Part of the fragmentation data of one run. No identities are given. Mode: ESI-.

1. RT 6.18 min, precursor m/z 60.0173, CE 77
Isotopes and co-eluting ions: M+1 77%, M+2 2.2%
60.0173(100)

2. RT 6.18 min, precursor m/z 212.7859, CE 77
78.9190(100); 212.7859(28)

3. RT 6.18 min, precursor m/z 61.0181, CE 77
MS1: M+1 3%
61.0181(100)

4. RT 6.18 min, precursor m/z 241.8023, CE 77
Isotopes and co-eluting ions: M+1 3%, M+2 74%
61.9884(100); 241.8029(5)

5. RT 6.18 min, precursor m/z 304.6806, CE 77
78.9190(100); 80.9168(95); 117.7533(15); 254.4338(18); 304.6805(48)

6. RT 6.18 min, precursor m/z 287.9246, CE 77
61.9884(100); 154.0571(22); 172.9036(12); 173.9094(10); 190.9591(9); 251.9480(81)

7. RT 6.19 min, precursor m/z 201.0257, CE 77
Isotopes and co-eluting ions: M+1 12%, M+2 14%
59.0139(100); 61.9885(4); 157.0360(9); 201.0255(9)

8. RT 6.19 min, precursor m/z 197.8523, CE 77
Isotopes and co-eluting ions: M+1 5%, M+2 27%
45.9936(4); 61.9885(100); 197.8536(4)

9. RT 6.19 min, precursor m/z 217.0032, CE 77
59.0139(22); 78.9190(73); 80.9169(100); 174.9924(6)

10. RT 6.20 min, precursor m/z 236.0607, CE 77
59.0139(100); 91.0867(8); 105.0508(11); 154.0574(50)

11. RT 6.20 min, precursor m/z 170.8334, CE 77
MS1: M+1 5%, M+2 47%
62.8818(1); 72.2472(1); 81.7177(1); 131.7997(1); 170.8335(100)

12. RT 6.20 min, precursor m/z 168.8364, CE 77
41.9256(3); 48.7977(3); 56.4359(3); 59.7738(3); 62.9347(3); 74.6222(3); 168.8365(100)

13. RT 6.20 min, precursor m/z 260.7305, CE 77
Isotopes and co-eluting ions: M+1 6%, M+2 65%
78.9190(66); 80.9169(100); 110.0855(4); 260.7307(75)

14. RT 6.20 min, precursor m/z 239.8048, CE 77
60.0720(3); 61.9885(100); 64.0163(4); 239.8059(6)

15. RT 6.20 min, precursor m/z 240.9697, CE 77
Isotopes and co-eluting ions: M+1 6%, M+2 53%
59.0139(100); 61.9885(7); 80.9169(5); 193.2311(3)

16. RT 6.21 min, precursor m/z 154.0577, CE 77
47.9995(100); 105.0511(2); 154.0578(5)

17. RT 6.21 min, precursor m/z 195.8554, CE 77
45.9936(4); 61.9885(100); 195.8560(4)

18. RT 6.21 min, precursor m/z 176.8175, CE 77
43.0482(4); 43.3621(4); 78.9190(59); 176.8168(100)

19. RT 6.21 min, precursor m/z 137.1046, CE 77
42.9472(1); 78.9273(1); 92.0273(2); 94.9804(1); 137.1047(100)

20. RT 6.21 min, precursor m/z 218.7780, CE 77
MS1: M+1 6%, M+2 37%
59.0141(3); 78.9190(39); 80.9169(100); 85.9361(3); 88.0406(5); 108.8704(3); 147.0868(3); 216.2582(3); 218.7784(37)

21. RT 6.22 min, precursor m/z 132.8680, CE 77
43.9244(1); 69.9573(1); 96.0360(1); 132.8681(100)

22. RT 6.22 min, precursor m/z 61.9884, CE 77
45.9935(7); 61.9885(100)

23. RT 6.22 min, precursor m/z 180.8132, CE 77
56.9562(5); 61.0079(5); 78.9192(11); 80.9171(37); 83.0256(7); 180.8132(100)

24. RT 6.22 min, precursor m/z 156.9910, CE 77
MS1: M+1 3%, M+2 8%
41.2131(6); 41.9456(7); 42.3332(8); 59.0139(100); 60.7977(7); 80.7355(6); 87.1519(7); 98.3156(6); 143.7528(7)

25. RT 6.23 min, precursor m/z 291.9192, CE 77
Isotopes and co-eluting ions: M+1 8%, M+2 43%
129.0185(13); 154.0578(77); 185.8617(17); 208.9515(17); 253.9440(63); 255.9429(100); 291.9212(18)

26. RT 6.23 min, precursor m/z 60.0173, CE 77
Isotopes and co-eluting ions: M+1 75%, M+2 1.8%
59.0140(1); 60.0173(100)

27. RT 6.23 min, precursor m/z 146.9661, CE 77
45.9935(5); 61.9885(100)

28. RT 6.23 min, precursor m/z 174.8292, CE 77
45.9262(4); 56.3062(4); 57.4120(4); 77.2201(4); 131.3843(4); 131.3976(4); 174.8286(100)

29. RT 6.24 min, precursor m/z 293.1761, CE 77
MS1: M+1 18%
192.1164(8); 220.1467(63); 221.1547(100); 236.1055(59)

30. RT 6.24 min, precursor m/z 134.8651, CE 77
46.0608(1); 134.8657(100)

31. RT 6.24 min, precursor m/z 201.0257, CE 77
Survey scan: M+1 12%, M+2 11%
59.0139(100); 61.9884(4); 157.0360(8); 201.0255(8)

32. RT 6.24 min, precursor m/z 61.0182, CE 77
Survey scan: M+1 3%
61.0182(100)

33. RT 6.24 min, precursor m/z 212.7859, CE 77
78.9189(100); 112.6930(8); 212.7862(26)

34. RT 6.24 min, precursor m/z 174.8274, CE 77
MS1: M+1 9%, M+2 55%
58.8012(4); 60.6223(4); 76.0373(4); 103.4987(4); 160.2145(4); 174.8285(100)

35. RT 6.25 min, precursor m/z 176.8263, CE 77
70.0617(19); 78.9191(100); 162.8295(17)

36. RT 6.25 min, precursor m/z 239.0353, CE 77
53.6823(3); 61.9884(100); 134.5707(3); 150.5069(3); 217.3023(3)

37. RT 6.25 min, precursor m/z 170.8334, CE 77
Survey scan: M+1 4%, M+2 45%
58.9949(1); 170.8335(100)

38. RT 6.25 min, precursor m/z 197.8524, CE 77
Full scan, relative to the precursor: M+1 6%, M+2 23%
45.9936(3); 61.9884(100); 197.8522(3)

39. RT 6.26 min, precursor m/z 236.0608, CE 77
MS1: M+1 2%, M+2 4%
59.0139(100); 65.1043(8); 70.8063(7); 154.0576(64); 175.3991(8); 202.0562(6)

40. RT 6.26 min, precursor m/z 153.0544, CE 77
46.9963(16); 47.9995(100); 61.7306(3); 67.4219(3); 78.6008(3); 81.1230(3); 82.4757(3)

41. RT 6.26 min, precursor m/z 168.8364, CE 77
47.5134(2); 85.5301(1); 122.6440(1); 168.8365(100)

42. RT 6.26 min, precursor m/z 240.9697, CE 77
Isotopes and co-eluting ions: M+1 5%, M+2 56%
59.0139(100); 61.9884(7); 217.9551(4)

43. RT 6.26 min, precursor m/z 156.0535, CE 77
47.9997(7); 49.9953(100); 57.9755(5); 75.8786(4); 105.0508(4); 139.0585(3)

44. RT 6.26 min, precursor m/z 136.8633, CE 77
55.7764(2); 89.3832(2); 94.2029(3); 136.8630(100)

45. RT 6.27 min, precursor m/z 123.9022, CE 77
40.0688(4); 40.5580(4); 42.4024(4); 73.5005(3); 102.8584(4); 123.9022(100)

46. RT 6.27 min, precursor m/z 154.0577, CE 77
47.9995(100); 105.0511(2); 154.0579(6)

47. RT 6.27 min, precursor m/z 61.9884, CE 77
45.9935(8); 61.9885(100)

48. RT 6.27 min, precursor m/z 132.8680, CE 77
63.0606(1); 65.9262(1); 132.8681(100)

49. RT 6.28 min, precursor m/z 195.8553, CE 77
45.9936(5); 61.9885(100)

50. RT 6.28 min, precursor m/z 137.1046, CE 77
66.9269(1); 137.1048(100)

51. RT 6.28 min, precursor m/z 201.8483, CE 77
47.7402(5); 48.8198(5); 59.0139(73); 60.0174(9); 60.4732(6); 61.9885(100); 62.1462(5); 71.7014(5); 74.6009(6)

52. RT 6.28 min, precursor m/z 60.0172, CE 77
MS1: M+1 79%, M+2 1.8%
60.0173(100)

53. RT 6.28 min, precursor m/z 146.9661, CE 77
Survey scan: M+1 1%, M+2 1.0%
45.9934(4); 61.9885(100)

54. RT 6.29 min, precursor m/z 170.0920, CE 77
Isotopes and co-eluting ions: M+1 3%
72.0095(43); 98.9296(15); 109.0758(30); 153.0652(100); 170.0923(57)

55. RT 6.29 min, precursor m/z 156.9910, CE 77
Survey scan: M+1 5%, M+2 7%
47.9113(6); 50.7226(6); 59.0139(100); 112.9229(7); 138.6837(6)

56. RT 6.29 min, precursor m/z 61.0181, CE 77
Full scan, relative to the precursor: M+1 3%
61.0182(100)

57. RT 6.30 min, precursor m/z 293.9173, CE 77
154.0583(33); 221.1502(27); 222.1589(66); 237.1077(30); 255.9438(100); 257.9421(61)

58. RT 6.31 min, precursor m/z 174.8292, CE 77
40.7306(4); 57.8753(4); 69.8393(4); 72.6529(4); 160.6024(4); 174.8287(100)

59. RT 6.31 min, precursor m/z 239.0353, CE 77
61.9885(100); 108.9252(4); 201.1826(4); 228.7642(4)

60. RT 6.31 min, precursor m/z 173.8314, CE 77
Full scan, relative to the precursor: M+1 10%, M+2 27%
44.0567(25); 50.0386(26); 101.0801(25); 173.8318(100)

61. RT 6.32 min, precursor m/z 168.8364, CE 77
65.1632(1); 65.2044(1); 88.5442(1); 118.8017(1); 122.6041(2); 168.8366(100)

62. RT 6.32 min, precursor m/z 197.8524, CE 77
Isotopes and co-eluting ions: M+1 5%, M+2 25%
45.9935(4); 61.9885(100); 197.8534(4)

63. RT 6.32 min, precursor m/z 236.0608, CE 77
59.0139(100); 143.8603(9); 153.9176(10); 154.0581(60)

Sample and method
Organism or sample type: Escherichia coli
Instrument: Thermo Orbitrap Exploris 240
Time: 2 h
Treatment: untreated growth control
Material: bacterial cell pellet
Strain: clinical isolate
Run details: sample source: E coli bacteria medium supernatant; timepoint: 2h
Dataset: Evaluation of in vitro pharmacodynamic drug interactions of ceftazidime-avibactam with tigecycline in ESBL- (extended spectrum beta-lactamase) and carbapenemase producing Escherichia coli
